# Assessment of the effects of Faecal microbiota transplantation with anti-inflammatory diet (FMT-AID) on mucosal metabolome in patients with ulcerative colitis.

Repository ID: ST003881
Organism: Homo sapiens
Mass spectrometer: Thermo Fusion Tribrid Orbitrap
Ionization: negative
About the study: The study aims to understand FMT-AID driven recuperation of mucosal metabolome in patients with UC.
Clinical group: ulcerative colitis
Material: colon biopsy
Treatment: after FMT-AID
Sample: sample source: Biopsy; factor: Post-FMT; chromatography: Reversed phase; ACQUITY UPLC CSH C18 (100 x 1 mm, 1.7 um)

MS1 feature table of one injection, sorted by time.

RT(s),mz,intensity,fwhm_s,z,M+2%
240,150.0419,2.6e4,7,-,-
240,367.0622,1.4e4,7,-,-
242,275.9573,1.8e5,9,-,-
242,213.9573,1.5e5,7,-,-
242,230.9599,1.2e5,9,-,-
242,268.0712,1.2e5,9,-,-
242,414.1269,1.1e5,7,-,-
242,421.0979,1.1e5,7,-,-
242,267.0643,7.2e4,10,-,-
242,250.9843,5.5e4,7,-,-
242,235.0822,4.9e4,7,-,-
242,240.0514,4.6e4,23,-,-
242,372.9742,3.8e4,31,-,-
242,112.0039,1.4e4,288,-,-
244,153.0166,1.7e5,7,-,-
244,221.0041,1.7e5,7,-,-
244,249.9340,1.3e5,7,-,-
244,272.9403,1.2e5,7,-,-
244,547.1197,9.6e4,7,-,-
244,113.0242,7.7e4,10,-,-
244,255.8997,7.7e4,7,-,-
244,216.0123,7.5e4,7,-,-
244,214.9872,5.2e4,7,-,-
244,419.9884,5.1e4,28,-,-
244,257.8968,4.3e4,7,-,-
244,190.9903,3.4e4,7,-,-
244,265.9287,3.2e4,7,-,-
244,213.8799,2.0e4,108,-,-
244,192.0333,1.5e4,16,-,-
246,207.8364,2.1e5,5,-,-
246,215.8682,2.1e5,7,-,-
246,205.8394,2.1e5,5,-,-
246,128.9593,1.7e5,7,-,-
246,207.0772,1.5e5,9,-,-
246,197.8076,1.5e5,7,-,-
246,217.8652,1.3e5,7,-,-
246,188.9933,1.2e5,9,-,-
246,195.8105,1.2e5,7,-,-
246,153.8682,1.2e5,7,-,-
246,92.9278,1.2e5,5,-,-
246,176.8745,1.2e5,7,-,-
246,190.0506,1.1e5,10,-,-
246,163.8970,1.1e5,10,-,-
246,119.9467,9.6e4,9,-,-
246,219.8451,9.2e4,10,-,-
246,265.8508,9.1e4,9,-,-
246,164.9269,8.9e4,10,-,-
246,104.9536,8.8e4,9,-,-
246,627.0859,8.4e4,10,-,-
246,275.0648,8.3e4,7,-,-
246,259.8160,8.0e4,7,-,-
246,278.8282,8.0e4,12,-,-
246,358.0182,7.6e4,7,-,-
246,155.8653,6.9e4,7,-,-
246,199.8047,6.8e4,7,-,-
246,228.8456,5.9e4,7,-,-
246,267.8477,5.6e4,10,-,-
246,280.8253,5.3e4,14,-,-
246,154.9184,5.2e4,9,-,-
246,221.8421,5.2e4,10,-,-
246,125.8729,4.5e4,7,-,-
246,218.8168,4.5e4,5,-,-
246,220.8140,4.4e4,7,-,-
246,174.8868,4.1e4,7,-,-
246,157.8716,4.0e4,7,-,-
246,230.8428,3.8e4,7,-,-
246,157.8626,3.5e4,5,-,-
246,121.9437,3.4e4,7,-,-
246,211.9176,3.4e4,12,-,-
246,165.8940,3.3e4,12,-,-
246,315.8330,3.3e4,14,-,-
246,178.8715,3.0e4,5,-,-
246,313.0391,2.7e4,9,-,-
246,144.0451,2.6e4,10,-,-
246,146.0607,2.5e4,7,-,-
246,317.8301,2.2e4,14,-,-
246,440.0122,2.0e4,35,-,-
246,238.8745,1.9e4,10,-,-
246,187.0723,1.8e4,43,-,-
246,408.9509,1.7e4,26,-,-
246,441.9704,1.7e4,28,-,-
246,408.1521,1.6e4,17,-,-
246,649.0683,1.5e4,7,-,-
246,126.0194,1.1e4,184,-,-
247,162.8387,2.2e5,7,-,-
247,160.8416,2.0e5,7,-,-
247,128.0350,1.6e5,10,-,-
247,140.0114,1.2e5,7,-,-
247,145.0615,1.0e5,9,-,-
247,151.0257,1.0e5,7,-,-
247,132.0298,8.2e4,7,-,-
247,243.0619,6.9e4,7,-,-
247,164.8357,6.7e4,7,-,-
247,228.0639,5.9e4,7,-,-
247,180.8992,5.9e4,10,-,-
247,179.0557,5.6e4,7,-,-
247,183.8478,5.5e4,16,-,-
247,289.0675,5.3e4,7,-,-
247,185.8449,4.5e4,10,-,-
247,411.1884,4.2e4,9,-,-
247,154.9279,3.8e4,9,-,-
247,170.8704,3.8e4,7,-,-
247,136.9094,2.8e4,10,-,-
247,168.0427,2.7e4,7,-,-
247,306.0576,2.5e4,7,-,-
247,166.9240,2.4e4,16,-,-
247,121.9043,2.3e4,9,-,-
247,193.0350,2.0e4,17,-,-
247,207.9988,1.7e4,10,-,-
247,182.8962,1.7e4,9,-,-
247,302.1357,1.7e4,16,-,-
247,322.0445,1.6e4,7,-,-
247,187.9034,1.4e4,10,-,-
247,112.9873,1.4e4,9,-,-
249,132.8674,7.8e4,21,-,-
249,134.8644,4.6e4,19,-,-
249,134.8656,2.8e4,17,-,-
249,136.8627,2.4e4,10,-,-
249,187.8605,2.3e4,19,-,-
249,394.8902,1.2e4,14,-,-
251,497.1134,1.1e5,5,-,-
251,369.1299,9.1e4,7,-,-
251,465.1026,6.7e4,5,-,-
251,453.0752,5.3e4,19,-,-
251,260.0233,5.0e4,24,-,-
251,261.9781,4.1e4,10,-,-
251,351.1305,3.0e4,16,-,-
251,343.1621,2.4e4,7,-,-
251,369.5896,2.3e4,9,-,-
251,412.2562,2.3e4,7,-,-
251,391.0158,2.2e4,87,-,-
251,740.1870,2.0e4,10,-,-
251,328.9036,2.0e4,12,-,-
251,204.9419,1.8e4,87,-,-
251,375.8775,1.6e4,19,-,-
251,240.9023,1.5e4,12,-,-
251,309.8559,1.5e4,12,-,-
251,188.9326,1.4e4,19,-,-
251,142.9528,1.4e4,16,-,-
251,224.9208,1.4e4,16,-,-
251,294.1092,1.3e4,7,-,-
253,251.0780,1.2e5,7,-,-
253,207.9182,1.4e4,19,-,-
253,189.8575,1.2e4,16,-,-
253,199.0970,1.1e4,50,-,-
254,257.0773,1.2e5,7,-,-
254,303.0827,9.5e4,9,-,-
254,320.0725,9.3e4,9,-,-
254,293.0539,6.0e4,5,-,-
254,315.0828,4.2e4,7,-,-
254,316.0602,3.6e4,9,-,-
254,137.0351,1.6e4,26,-,-
256,89.0259,1.6e4,17,-,-
258,433.1220,5.8e4,9,-,-
258,170.0454,1.2e4,120,-,-
258,463.1022,1.2e4,7,-,-
260,340.1506,2.3e4,9,-,-
260,331.1617,1.1e4,9,-,-
261,486.2198,1.2e5,9,-,-
261,181.0717,7.5e4,498,-,-
261,399.1990,4.2e4,7,-,-
261,616.0901,2.6e4,5,-,-
261,508.2013,2.0e4,7,-,-
261,116.0713,1.9e4,33,-,-
261,279.0980,1.6e4,7,-,-
261,138.0555,1.1e4,40,-,-
263,115.0400,7.2e4,392,-,-
263,477.5651,1.8e4,101,-,-
263,329.1823,1.7e4,9,-,-
263,99.0448,1.3e4,76,-,-
263,156.0297,1.3e4,83,-,-
263,380.9238,1.1e4,7,-,-
263,177.0399,1.1e4,50,-,-
265,308.9935,2.2e5,10,1,-
265,428.0669,1.9e5,9,1,-
265,277.0858,1.8e5,9,-,-
265,310.0014,1.7e5,10,1,33
265,300.0459,1.6e5,9,1,-
265,593.1459,1.5e5,7,-,-
265,294.0290,1.5e5,9,1,-
265,246.9936,1.1e5,9,-,-
265,354.9990,9.7e4,10,1,-
265,147.0446,8.3e4,9,-,-
265,351.0045,5.4e4,9,-,-
265,278.0515,5.0e4,9,-,-
265,368.0333,4.6e4,9,-,-
265,542.0598,4.3e4,7,-,-
265,362.0167,4.0e4,10,-,-
265,249.0487,3.7e4,9,-,-
265,265.0037,3.7e4,10,-,-
265,404.9813,3.5e4,10,-,-
265,299.9726,3.4e4,10,-,-
265,433.0706,3.2e4,9,-,-
265,263.9963,3.0e4,9,-,-
265,418.0383,3.0e4,9,-,-
265,248.0325,2.8e4,9,-,-
265,299.0677,2.7e4,7,-,-
265,497.0625,2.7e4,7,-,-
265,222.0297,2.6e4,9,-,-
265,402.9754,2.5e4,10,-,-
